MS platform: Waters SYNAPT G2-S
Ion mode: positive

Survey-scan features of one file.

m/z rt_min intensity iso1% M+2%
995.346 8.34 9.1e2 - -
1100.905 8.34 7.6e2 - -
1101.542 8.34 7.5e2 - -
984.370 8.34 6.8e2 - -
1099.654 8.34 6.3e2 - -
984.485 8.36 1.2e3 - -
935.566 8.36 1.1e3 - -
995.335 8.36 1.0e3 - -
1100.132 8.36 7.9e2 - -
1169.267 8.38 1.4e3 - -
985.125 8.38 1.3e3 - -
1038.287 8.38 8.8e2 - -
265.131 8.38 7.6e2 - -
111.968 8.38 7.0e2 - -
141.958 8.41 1.8e3 - -
172.170 8.41 1.8e3 - -
1100.676 8.41 8.7e2 - -
1167.569 8.41 6.6e2 - -
1039.390 8.42 8.3e2 - -
935.665 8.42 7.9e2 - -
984.547 8.42 7.9e2 - -
1050.358 8.44 5.8e2 - -
1181.844 8.46 1.7e3 - -
1099.668 8.46 8.6e2 - -
423.234 8.46 7.8e2 - -
350.253 8.47 1.1e3 - -
1169.330 8.47 1.0e3 - -
1182.024 8.47 7.4e2 - -
302.079 8.47 6.4e2 - -
350.986 8.49 1.5e3 - -
239.125 8.49 1.4e3 - -
348.989 8.49 1.4e3 - -
184.885 8.49 1.2e3 - -
122.019 8.49 1.0e3 - -
339.250 8.49 1.0e3 - -
1181.697 8.49 9.2e2 - -
1112.317 8.49 8.1e2 - -
1038.960 8.49 8.0e2 - -
995.239 8.49 6.5e2 - -
984.951 8.49 5.8e2 - -
